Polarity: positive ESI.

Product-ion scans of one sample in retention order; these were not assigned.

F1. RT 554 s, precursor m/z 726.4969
81.0302 6
99.0798 8
108.0871 6
117.0900 12
137.1049 6
175.1316 5
186.1210 4
233.1707 5
722.4869 4
722.8141 5
723.5104 5
724.5059 12
724.8350 7
726.4894 100

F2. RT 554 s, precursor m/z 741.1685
81.0305 4
89.0599 5
99.0799 8
101.0942 4
108.0843 4
117.0880 6
133.0823 4
157.1200 4
175.1313 7
233.1731 4
737.5134 5
739.1784 5
739.5110 6
741.1674 100

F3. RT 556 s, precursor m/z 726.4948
81.0304 4
99.0790 7
101.0941 4
108.0837 5
115.0748 4
117.0891 7
137.1048 3
166.1236 3
175.1325 7
215.1452 6
233.1760 4
724.5118 6
724.8372 8
726.4919 100

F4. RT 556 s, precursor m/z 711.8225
99.0789 6
101.0944 8
108.0845 6
115.0766 5
117.0905 13
175.1318 10
215.1477 7
233.1742 5
505.3351 6
708.1460 10
708.4826 6
709.4684 6
710.1718 9
711.8135 100

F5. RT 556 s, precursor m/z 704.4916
108.0852 53
115.0749 30
117.0892 73
166.1276 30
175.1321 47
197.1113 29
233.1719 48
438.2854 30
447.2919 31
648.4481 40
701.4636 69
701.7955 100
702.1276 71
702.4648 37

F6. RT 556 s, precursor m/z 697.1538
81.0291 38
99.0797 60
101.0941 45
108.0842 57
117.0895 87
157.1243 36
505.3295 67
677.4410 38
677.7854 40
692.4701 42
693.1284 39
693.4714 97
693.8005 100
695.4480 36

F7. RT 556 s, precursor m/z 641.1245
99.0793 32
101.0955 30
108.0853 69
115.0740 36
117.0899 100
137.1037 34
166.1276 35
175.1313 100
186.1241 30
215.1478 26
233.1729 46
247.8279 39
447.2908 29
639.4576 40

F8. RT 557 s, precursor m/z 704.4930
87.0428 41
108.0854 47
115.0742 30
117.0900 100
166.1259 25
175.1297 46
233.1740 33
247.8297 26
467.3124 28
505.3346 29
701.4562 50
701.8014 57
702.1271 54
702.4727 34

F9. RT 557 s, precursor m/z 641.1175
81.0305 33
87.0430 32
108.0847 61
115.0747 42
117.0899 100
137.1054 44
175.1325 80
186.1228 31
233.1739 39
244.1650 30
247.8303 34
267.1751 31
438.2873 30
638.0936 35

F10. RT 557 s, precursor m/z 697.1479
87.0425 6
99.0787 5
108.0859 9
115.0749 12
117.0897 9
157.1212 6
175.1297 15
195.1489 5
215.1481 10
505.3405 6
693.4630 15
693.8085 9
695.4736 7
697.1415 100

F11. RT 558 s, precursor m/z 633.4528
99.0790 48
108.0848 66
115.0734 39
117.0903 100
137.1057 55
157.1162 34
175.1318 43
186.1243 56
195.8013 44
215.1482 55
233.1744 40
389.2540 44
629.7629 63
630.0940 79

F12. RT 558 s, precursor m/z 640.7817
81.0296 32
99.0791 41
101.0947 28
108.0845 45
117.0911 100
157.1210 30
175.1315 78
186.1239 34
233.1755 35
247.8289 84
389.2502 31
438.2883 30
467.3104 32
638.0923 33

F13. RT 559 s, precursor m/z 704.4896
87.0431 76
99.0792 55
117.0897 100
175.1341 80
505.3361 46
563.3719 42
647.4326 44
648.1063 63
648.4407 55
648.7795 56
701.4720 70
701.8016 52
702.1384 60
702.8007 51

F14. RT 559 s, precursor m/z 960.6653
117.0925 2
146.1100 2
175.1342 4
233.1713 3
255.1870 2
291.2126 2
563.3873 1
621.4020 2
679.4587 2
737.5042 1
795.5457 2
958.1873 5
958.6805 5
960.6618 100

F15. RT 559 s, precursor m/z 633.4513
99.0794 41
108.0845 75
117.0903 100
137.1053 58
166.1273 50
175.1325 58
186.1252 33
195.1486 45
215.1482 54
233.1738 48
244.1656 32
447.2931 38
629.7580 39
630.0914 33

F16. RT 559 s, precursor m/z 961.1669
115.0741 2
175.1325 2
233.1756 2
291.2166 2
447.2939 1
503.3168 1
679.4671 2
957.7020 1
958.1817 3
958.6877 5
959.1531 2
959.1898 2
959.6539 26
961.1669 100

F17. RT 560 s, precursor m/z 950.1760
117.0904 60
175.1346 66
215.1449 76
233.1737 50
244.1648 100
302.2070 82
505.3369 67
563.3763 54
621.4202 73
737.5015 73
795.5417 76
853.5888 53
946.1407 94
946.6433 55

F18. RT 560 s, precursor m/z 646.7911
99.0780 66
108.0846 92
115.0752 79
117.0904 100
157.1207 61
175.1310 96
233.1760 54
273.1862 55
447.2971 67
505.3375 56
563.3796 63
621.4151 64
643.4316 53
643.7737 78

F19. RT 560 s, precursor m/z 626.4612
87.0435 11
108.0833 11
115.0734 10
117.0903 30
137.1059 6
175.1307 29
233.1722 11
262.1906 5
291.2168 5
478.9910 4
541.0057 9
623.0330 100
623.4153 6
624.0378 31

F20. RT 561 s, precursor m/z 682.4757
87.0438 29
99.0800 64
117.0904 100
157.1205 33
166.1308 39
175.1299 44
215.1526 28
389.2513 28
505.3246 34
563.3728 31
678.7955 42
679.1274 28
679.1914 30
680.4738 25

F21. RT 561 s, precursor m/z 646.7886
81.0297 68
99.0796 80
108.0852 100
115.0741 57
117.0910 92
137.1069 92
157.1216 57
175.1327 97
206.1405 59
215.1451 84
389.2526 59
447.2936 65
621.4174 65
643.4393 84

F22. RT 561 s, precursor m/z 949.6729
117.0911 77
175.1312 70
215.1415 68
244.1660 75
273.1865 84
505.3372 76
563.3758 72
621.4189 66
679.4604 85
795.5425 66
853.5823 76
945.6454 100
946.1473 97
946.6411 65

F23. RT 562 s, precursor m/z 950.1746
117.0887 83
175.1309 68
244.1633 62
273.1867 100
302.2087 64
447.2898 58
563.3770 78
621.4184 98
679.4583 61
737.5004 100
795.5359 59
853.5808 84
946.1433 94
946.6406 95

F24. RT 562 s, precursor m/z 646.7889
99.0784 59
108.0861 75
115.0748 52
117.0896 100
137.1049 44
166.1268 55
175.1305 63
215.1470 69
233.1722 82
247.8269 51
389.2519 73
563.3717 52
564.3787 37
621.4157 58

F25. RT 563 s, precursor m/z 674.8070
87.0434 25
99.0790 28
108.0852 60
115.0714 32
117.0892 100
175.1331 31
233.1710 36
291.2124 29
380.2440 26
438.2943 25
672.1180 45
672.4555 75
672.7814 48
673.1165 41

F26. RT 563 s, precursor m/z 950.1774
117.0898 100
175.1317 53
215.1463 54
244.1662 85
273.1894 84
302.2067 73
447.2923 48
505.3345 50
563.3790 62
621.4183 60
679.4614 70
737.4998 45
795.5428 52
946.1385 62

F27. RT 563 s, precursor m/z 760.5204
108.0844 5
117.0913 7
157.1202 5
175.1330 5
186.1220 5
349.8938 4
711.4821 4
756.5051 8
757.0356 7
757.5040 7
757.5599 5
758.5205 8
758.8615 5
760.5141 100

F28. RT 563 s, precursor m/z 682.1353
87.0431 5
99.0792 8
101.0947 6
108.0848 10
117.0893 20
137.1051 7
166.1250 10
175.1335 11
215.1481 7
233.1745 10
244.1631 7
678.4620 10
679.4578 5
682.1290 100

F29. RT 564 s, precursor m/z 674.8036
81.0300 26
87.0434 27
99.0783 33
108.0849 27
117.0900 100
137.1057 38
175.1320 76
233.1750 44
273.1864 27
302.2061 26
672.1158 55
672.4422 55
672.7843 38
673.1174 29

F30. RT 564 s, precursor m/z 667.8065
81.0314 41
99.0778 43
108.0865 46
115.0726 38
117.0897 100
137.1042 42
175.1299 60
233.1741 65
273.1892 34
663.4493 46
664.1149 87
664.4642 62
665.4639 38
666.1185 47

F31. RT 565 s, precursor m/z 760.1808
99.0786 5
115.0706 5
117.0889 9
166.1232 6
215.1432 5
621.4131 6
681.4484 6
756.1660 9
756.5316 10
756.8389 7
757.0378 7
757.5248 7
758.5302 8
760.1782 100

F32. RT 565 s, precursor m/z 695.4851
101.0959 76
108.0846 70
115.0735 42
117.0889 100
137.1034 43
157.1220 44
166.1268 81
175.1313 51
255.1556 43
563.3787 48
691.8022 96
692.1268 74
692.4699 78
695.4812 68

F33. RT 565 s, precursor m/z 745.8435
87.0464 5
99.0786 11
101.0956 5
117.0893 6
137.1045 5
157.1209 5
175.1347 10
243.1613 4
389.2507 4
697.1311 4
742.0291 7
743.8596 9
744.1782 4
745.8388 100

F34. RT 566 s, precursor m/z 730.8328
99.0788 10
108.0843 6
117.0887 21
157.1223 7
166.1291 10
175.1306 14
305.8677 5
331.2213 6
711.8106 8
726.8235 25
727.1595 49
727.4932 19
728.5031 7
730.8250 100

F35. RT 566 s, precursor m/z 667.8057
99.0794 40
101.0945 40
108.0855 46
115.0729 42
117.0901 100
137.1061 49
157.1216 33
166.1257 62
175.1324 80
195.1476 26
215.1481 30
233.1744 48
244.1653 30
664.1164 33

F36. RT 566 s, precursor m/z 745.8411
108.0815 3
115.0747 3
161.1165 3
175.1320 8
186.1240 3
255.1550 5
697.1353 4
726.4955 4
742.1609 6
742.5023 4
743.5031 4
743.8463 5
744.1846 8
745.8387 100

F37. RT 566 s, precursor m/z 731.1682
99.0800 6
108.0859 9
115.0749 9
117.0914 11
157.1202 5
166.1259 5
175.1311 6
726.8192 7
727.1617 11
727.4940 9
728.1481 6
729.1730 6
729.5118 6
731.1618 100

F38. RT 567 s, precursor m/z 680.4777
99.0799 87
108.0859 81
115.0741 49
117.0902 76
137.1054 52
166.1272 68
175.1339 89
186.1219 74
215.1475 55
563.3750 50
677.4501 74
677.7917 100
678.1171 55
678.4510 70

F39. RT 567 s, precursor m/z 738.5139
115.0744 23
117.0905 52
175.1299 40
247.8295 31
525.3510 21
682.1303 97
682.4601 100
682.8034 74
683.1309 22
683.4670 35
735.4922 56
735.8398 25
736.1544 31
736.4860 37

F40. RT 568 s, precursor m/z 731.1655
99.0774 4
108.0855 7
117.0892 9
137.1048 7
157.1239 6
166.1295 4
175.1315 8
233.1725 4
727.1664 5
727.4976 4
727.8298 4
729.1699 6
729.5056 7
731.1622 100

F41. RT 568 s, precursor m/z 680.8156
108.0845 100
115.0740 47
117.0893 59
157.1216 49
166.1282 47
175.1320 78
233.1738 61
447.2874 71
487.3239 45
621.4178 52
677.4597 65
677.7839 64
678.1204 54
678.4639 56

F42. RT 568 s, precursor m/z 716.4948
99.0783 71
108.0847 26
117.0900 100
137.1068 48
175.1309 58
233.1731 59
255.1609 25
313.1954 27
447.2853 25
505.3302 25
663.1096 28
712.4823 71
712.8190 83
713.1537 41

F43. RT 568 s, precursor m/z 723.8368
81.0306 54
115.0739 79
117.0897 100
157.1222 40
233.1732 50
244.1639 40
505.3338 42
518.3455 50
667.4520 51
667.7863 85
720.8149 91
721.1473 90
721.4869 92
721.8179 54

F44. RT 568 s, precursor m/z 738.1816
108.0844 13
115.0731 16
175.1305 19
233.1720 14
439.2723 17
497.3227 13
682.1370 66
682.4661 100
682.7992 44
683.1339 38
735.4916 31
735.8184 14
736.1577 26
736.4868 15

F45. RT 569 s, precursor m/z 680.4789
99.0802 67
115.0742 48
117.0901 100
137.1062 79
175.1330 79
186.1234 53
233.1727 84
273.1883 50
447.2941 68
505.3350 49
621.4169 44
677.4459 53
677.7930 48
678.4377 44

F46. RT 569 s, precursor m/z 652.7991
99.0804 14
108.0848 23
115.0744 15
117.0901 33
137.1054 13
166.1270 12
175.1317 35
186.1238 12
195.8036 13
215.1455 14
233.1734 14
649.1108 100
649.4471 52
649.7802 13

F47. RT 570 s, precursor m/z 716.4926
108.0846 9
115.0745 7
117.0899 17
157.1217 6
166.1257 5
175.1320 10
233.1727 9
247.8290 5
712.4787 9
712.8263 5
713.1488 5
714.4946 10
714.8336 6
716.4870 100

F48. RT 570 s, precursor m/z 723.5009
99.0796 35
117.0896 69
157.1200 32
233.1724 49
277.1894 26
389.2535 30
447.2942 27
667.4566 100
667.7860 53
668.1255 71
720.8198 37
721.1443 44
721.4699 60
721.8165 32

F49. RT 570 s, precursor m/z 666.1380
108.0845 26
115.0750 15
117.0889 48
175.1290 25
215.1453 16
244.1654 20
302.2096 16
313.1975 17
447.2930 26
563.3749 21
621.4177 25
662.7787 67
663.1144 100
663.4556 43

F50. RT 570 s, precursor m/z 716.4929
101.0936 6
108.0843 5
117.0903 12
137.1054 6
175.1336 9
186.1210 4
233.1780 7
697.1368 4
712.4840 7
712.8190 9
713.4980 4
714.5059 7
714.8364 6
716.4881 100

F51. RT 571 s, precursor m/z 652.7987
87.0432 30
99.0790 38
115.0721 27
117.0887 38
137.1057 34
175.1355 33
186.1225 26
195.8025 35
215.1490 45
233.1698 36
447.3000 28
649.1063 100
649.4423 51
649.7817 32

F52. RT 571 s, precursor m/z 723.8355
99.0793 26
115.0730 30
117.0928 29
175.1310 21
233.1726 24
482.3178 19
621.4172 21
667.4568 100
667.7910 40
668.1262 23
720.8184 33
721.1464 29
721.4834 36
721.8074 28

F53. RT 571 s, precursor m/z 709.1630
101.0942 21
117.0896 38
157.1226 24
175.1312 42
195.1461 23
233.1752 39
244.1640 24
273.1917 18
505.3393 18
706.1337 100
706.4655 79
706.8110 41
707.1401 34
707.4640 31

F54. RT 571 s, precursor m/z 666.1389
81.0306 48
108.0854 97
117.0898 76
157.1170 47
166.1268 49
175.1326 81
186.1224 77
215.1519 56
244.1690 63
447.2962 64
621.4180 48
662.7790 78
663.1212 100
663.4443 53

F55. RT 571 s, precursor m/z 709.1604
99.0804 45
108.0842 32
117.0892 39
175.1313 45
233.1728 29
273.1835 26
277.1819 34
424.2688 27
482.3134 26
504.3196 31
706.1385 89
706.4742 100
706.8057 67
707.1499 26

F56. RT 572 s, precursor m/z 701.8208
108.0827 30
117.0881 27
166.1272 38
215.1459 36
233.1769 34
447.2890 28
621.4124 31
648.1082 42
648.4441 47
682.1263 37
682.4597 28
697.8108 30
698.1396 100
698.4736 51

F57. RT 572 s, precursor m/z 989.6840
81.0686 2
87.0400 1
99.0821 2
101.0951 3
117.0891 3
175.1354 3
233.1701 2
389.2671 2
496.3565 1
737.4883 2
853.5665 2
987.2059 5
987.7049 9
989.6877 100

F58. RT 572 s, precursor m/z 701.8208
99.0800 21
108.0853 14
117.0901 21
157.1210 16
233.1743 18
331.2117 12
505.3424 12
525.8547 11
563.3749 13
697.8120 15
698.1423 31
698.4689 18
699.1439 13
701.8108 100

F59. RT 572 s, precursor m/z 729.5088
108.0844 26
115.0729 18
117.0911 44
175.1318 19
233.1726 26
331.2280 19
463.2826 20
679.4571 19
725.5026 22
725.8162 58
726.1511 97
726.4921 100
726.8196 63
729.5079 37

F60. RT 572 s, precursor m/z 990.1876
175.1337 1
233.1739 2
621.4097 2
679.4563 2
737.4991 3
738.5035 1
795.5530 2
911.6307 2
986.6931 1
987.2028 5
987.7014 4
988.2169 3
988.6781 17
990.1876 100

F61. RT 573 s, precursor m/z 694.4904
99.0800 32
117.0896 82
233.1731 45
302.2057 35
305.8668 30
364.2443 39
380.2554 31
389.2528 31
679.4548 47
691.4577 100
691.7959 100
692.1285 62
692.4656 66
692.9532 36

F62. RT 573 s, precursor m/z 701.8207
99.0796 6
101.0953 7
115.0734 6
117.0904 16
137.1038 9
166.1245 6
175.1331 14
233.1742 8
273.1914 6
563.3817 8
648.4441 9
698.1408 7
698.4791 8
701.8105 100

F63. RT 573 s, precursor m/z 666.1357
87.0423 50
99.0788 60
108.0848 51
117.0894 81
166.1289 55
186.1234 64
215.1487 52
244.1620 63
447.2933 57
505.3312 100
563.3787 54
621.4162 46
662.7848 76
663.1165 61

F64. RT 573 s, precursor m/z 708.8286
99.0788 33
108.0827 52
117.0904 68
175.1308 55
228.8164 24
233.1752 25
247.8276 30
273.1941 27
438.2897 28
447.2929 30
706.1422 84
706.4722 100
706.8028 45
707.1431 40

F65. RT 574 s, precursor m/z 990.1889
313.1926 1
389.2514 1
447.2933 2
505.3319 2
563.3633 1
679.4532 1
796.5442 2
853.5817 2
987.2169 3
987.5835 1
987.7123 5
988.2159 5
988.6811 9
990.1879 100

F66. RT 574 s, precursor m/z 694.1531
99.0791 34
117.0922 47
157.1222 43
166.1276 31
175.1313 52
233.1744 24
438.2807 23
447.2912 32
505.3417 24
668.1212 26
691.4590 93
691.7971 100
692.1317 74
692.4677 40

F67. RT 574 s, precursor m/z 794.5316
115.0820 6
117.0913 12
157.1177 6
273.1872 8
363.9178 6
467.8108 6
679.4517 6
682.4671 7
740.8413 10
790.5636 7
791.2027 7
792.5520 19
792.8869 16
794.5318 100

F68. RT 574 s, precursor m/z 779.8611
116.0771 7
117.0895 8
175.1334 8
201.1324 8
233.1859 7
731.1577 8
775.5226 14
775.8640 17
776.1926 10
776.5247 9
777.5586 10
777.8651 9
778.2089 19
779.8569 100

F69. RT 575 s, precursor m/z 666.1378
99.0799 62
101.0945 41
108.0846 54
117.0906 100
166.1261 64
175.1288 60
233.1734 61
247.8269 45
267.1803 47
305.8723 37
447.2927 48
563.3718 37
663.1201 47
663.4537 52

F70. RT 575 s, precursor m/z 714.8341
81.0301 23
99.0796 22
108.0860 23
117.0893 34
157.1211 18
175.1305 27
233.1697 36
709.4679 19
711.1516 43
711.4783 100
711.8156 86
712.1530 50
712.4841 38
714.8287 22

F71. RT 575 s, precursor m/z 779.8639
117.0904 5
233.1752 7
273.1868 4
389.2570 4
565.3508 4
667.7926 4
716.4810 5
725.8177 7
775.5205 5
775.8543 20
776.2079 6
777.8643 10
778.2092 10
779.8584 100

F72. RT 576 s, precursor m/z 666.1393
108.0863 63
117.0918 55
157.1203 64
215.1493 52
233.1747 50
273.1852 80
331.2227 49
409.2668 60
438.2871 53
447.2931 78
505.3334 70
563.3770 100
663.1144 75
663.4509 58

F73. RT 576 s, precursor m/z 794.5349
101.0951 5
103.0754 4
108.0838 4
117.0885 10
157.1216 4
175.1371 8
421.2412 4
740.4898 6
740.8448 4
790.5365 5
791.5565 6
792.5486 18
792.8807 18
794.5348 100

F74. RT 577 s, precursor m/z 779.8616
117.0907 9
175.1295 6
186.1209 6
621.4188 6
667.4564 6
701.4736 5
726.4914 5
730.8284 8
731.1661 5
775.5214 5
775.8586 9
777.8731 8
778.2160 17
779.8611 100

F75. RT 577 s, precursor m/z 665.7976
99.0807 54
108.0846 72
117.0891 82
175.1309 100
286.8602 55
389.2524 67
445.2805 55
467.3071 67
496.3276 56
505.3365 54
563.3846 84
621.4204 59
662.7822 56
663.4548 58

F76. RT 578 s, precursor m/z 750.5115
99.0767 8
117.0899 14
175.1321 12
255.1549 8
431.2807 8
730.8213 11
731.1613 8
746.5058 34
746.8394 15
747.1760 20
747.5247 9
748.5318 15
748.8571 14
750.5103 100

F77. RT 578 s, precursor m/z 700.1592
115.0746 35
175.1313 66
195.1475 26
244.1634 32
363.9095 28
389.2531 29
419.2625 29
696.4633 28
696.8043 90
697.1391 100
697.4750 81
697.8029 50
698.1384 29
698.4764 32

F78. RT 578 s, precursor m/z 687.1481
99.0795 52
101.0955 36
108.0841 57
115.0741 56
117.0886 54
137.1043 43
157.1203 33
166.1267 46
175.1331 51
195.8032 33
233.1723 40
667.7850 38
683.4658 100
685.4512 39

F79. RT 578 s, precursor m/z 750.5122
117.0909 11
151.0828 7
175.1307 9
389.2475 6
432.2718 6
730.8351 7
746.5058 27
746.8391 14
747.0240 6
747.1544 7
747.5298 15
748.5218 6
748.8533 6
750.5098 100

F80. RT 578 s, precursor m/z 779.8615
117.0891 6
233.1761 3
554.3742 3
667.4581 3
726.1620 4
730.8145 3
740.4776 3
775.8539 8
776.5113 4
776.5693 4
777.5325 4
777.8703 5
778.2062 7
779.8614 100

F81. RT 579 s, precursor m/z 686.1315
108.0848 10
117.0892 16
166.1257 7
175.1337 8
215.1498 6
233.1708 9
667.7908 10
682.1333 16
682.4618 89
682.7972 100
683.1331 34
683.4711 20
683.8000 9
686.1340 38

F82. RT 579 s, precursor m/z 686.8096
87.0419 7
99.0785 8
108.0856 11
117.0899 14
175.1315 8
215.1489 9
233.1735 14
244.1601 6
447.2933 8
679.4720 6
682.8001 8
683.1348 29
683.4629 12
686.8003 100

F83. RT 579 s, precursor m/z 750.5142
99.0811 7
115.0744 6
117.0905 7
679.4557 5
746.1710 6
746.4969 12
746.8399 8
747.1766 7
747.5305 6
748.0308 6
748.4554 4
748.5229 10
748.8613 9
750.5082 100

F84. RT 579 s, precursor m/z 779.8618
115.0747 2
117.0891 2
157.1231 2
175.1271 2
319.1655 2
389.2686 2
453.2966 2
504.3114 2
731.1685 2
731.4888 2
776.5463 2
777.8703 5
778.2054 5
779.8601 100

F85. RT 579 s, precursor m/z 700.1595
87.0429 40
101.0946 30
108.0862 48
117.0900 77
175.1308 50
389.2581 29
467.3116 35
679.4609 53
680.4647 34
696.8032 60
697.1406 100
697.4745 77
697.8105 40
700.1672 30

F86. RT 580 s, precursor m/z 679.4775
99.0787 58
108.0863 36
117.0883 88
175.1328 59
233.1727 36
247.8295 41
409.2664 37
438.2910 44
447.2900 41
621.4157 35
676.7882 70
677.1230 92
677.4568 100
677.7888 40

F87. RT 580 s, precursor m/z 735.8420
108.0865 10
233.1732 13
447.2916 16
621.4184 8
682.4752 15
683.1412 8
716.8265 13
731.4895 9
731.8320 37
732.1594 21
732.5049 12
732.8263 11
734.1824 8
735.8342 100

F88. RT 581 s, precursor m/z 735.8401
115.0762 9
117.0895 11
166.1279 6
233.1735 9
677.4567 6
682.7905 8
716.4807 15
731.8315 34
732.1710 20
732.5043 11
732.8222 6
733.1873 8
733.5151 7
735.8314 100

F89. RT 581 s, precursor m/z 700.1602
99.0792 31
108.0843 34
117.0924 32
233.1721 35
389.2528 33
505.3321 31
621.4182 32
679.4633 34
696.4739 41
696.8003 50
696.9514 44
697.1395 65
697.4828 100
697.9980 53

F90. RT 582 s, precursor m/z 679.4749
115.0742 35
117.0900 59
175.1293 31
247.8272 61
248.1633 35
409.2681 26
438.2885 35
447.2910 25
467.3116 36
525.3525 25
676.7882 88
677.1229 100
677.4499 51
677.7911 44

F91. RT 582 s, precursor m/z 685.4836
108.0847 11
117.0899 15
215.1434 12
233.1750 17
267.1737 12
447.2929 14
505.3346 10
621.4194 10
679.4611 10
682.1303 79
682.2031 10
682.4644 100
682.7980 46
683.1293 19
